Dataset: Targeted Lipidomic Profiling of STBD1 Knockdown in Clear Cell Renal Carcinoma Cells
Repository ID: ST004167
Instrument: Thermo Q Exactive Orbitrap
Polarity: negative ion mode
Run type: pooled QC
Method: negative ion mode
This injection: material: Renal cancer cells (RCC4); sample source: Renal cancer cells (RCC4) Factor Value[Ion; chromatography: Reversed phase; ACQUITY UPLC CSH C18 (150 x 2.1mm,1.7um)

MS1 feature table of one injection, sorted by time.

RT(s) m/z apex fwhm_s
167 454.1354 3.3e4 13
167 455.1923 2.4e4 9
167 299.0269 2.1e4 13
167 490.1123 2.0e4 13
167 402.2714 1.7e4 13
167 658.3907 1.6e4 9
167 501.1545 1.6e4 8
167 462.2553 1.6e4 9
169 293.1764 1.8e5 11
169 412.1930 1.2e5 9
169 666.5374 1.0e5 7
169 735.5216 9.5e4 7
169 353.1432 9.2e4 13
169 752.5116 7.2e4 7
169 429.2669 5.3e4 9
169 403.2674 5.0e4 9
169 473.2836 4.9e4 8
169 486.1934 3.2e4 8
169 427.2876 3.2e4 13
169 236.1055 3.0e4 13
169 445.1905 2.9e4 7
169 849.4993 2.6e4 7
169 221.1546 2.6e4 11
169 491.1555 2.4e4 13
169 488.1562 1.9e4 9
169 492.1093 1.9e4 14
169 751.5144 1.8e4 7
169 485.1571 1.6e4 13
169 428.2707 1.6e4 8
169 489.1552 1.6e4 9
170 403.1588 4.3e4 8
170 382.1460 3.3e4 13
170 457.3182 1.5e4 10
170 490.1566 1.5e4 5
172 396.3488 2.6e4 8
172 552.3684 2.0e4 10
172 432.1617 1.8e4 8
172 448.1564 1.5e4 8
174 398.1408 2.0e4 14
174 354.1503 1.9e4 13
178 458.1776 2.4e4 7
180 429.1746 5.4e4 9
180 474.1723 4.2e4 9
180 342.2475 3.8e4 11
180 248.9861 2.3e4 22
181 285.2440 1.5e4 10
183 554.3837 6.2e4 15
184 379.1588 1.8e5 9
184 424.1567 7.5e4 9
184 408.1616 5.9e4 9
184 532.3030 4.9e4 10
184 398.1325 2.6e4 8
184 600.2908 2.5e4 10
187 205.8396 2.2e4 59
190 299.2597 7.7e4 9
192 466.3313 1.3e5 11
192 386.1410 2.5e4 8
194 341.1431 1.0e5 8
194 370.1458 3.1e4 8
194 675.3364 1.6e4 7
194 360.1171 1.5e4 8
195 551.3301 2.2e4 8
195 342.1510 1.9e4 8
195 340.2862 1.7e4 7
195 561.3587 1.4e4 8
196 248.9855 2.4e4 40
201 577.3458 8.8e4 10
201 701.3519 7.9e4 7
201 587.3746 6.1e4 10
201 541.3692 3.5e4 10
201 277.1231 1.7e4 10
203 604.3649 3.2e4 9
203 367.1587 3.1e4 9
205 405.1746 2.5e4 9
206 481.3331 2.8e4 9
209 550.2829 5.2e4 9
209 669.2679 1.8e4 10
211 533.2927 1.1e5 11
211 601.2802 3.7e4 9
211 523.2635 1.5e4 9
213 499.3647 2.1e4 17
215 521.3282 2.0e4 9
220 403.2648 5.7e4 8
220 356.2636 1.5e4 16
221 299.2596 9.3e4 11
221 395.2445 2.4e4 11
223 327.2547 1.5e4 9
224 744.0487 2.3e4 9
224 736.0179 2.0e4 9
226 447.3334 2.9e4 13
226 734.0203 1.7e4 7
228 441.2038 6.2e4 11
228 551.3813 3.2e4 13
229 437.3046 2.8e4 10
231 387.2395 1.6e4 5
232 572.8530 3.6e4 24
232 367.2646 3.5e4 13
232 316.8972 3.4e4 27
232 526.8768 2.4e4 13
232 668.8421 2.4e4 19
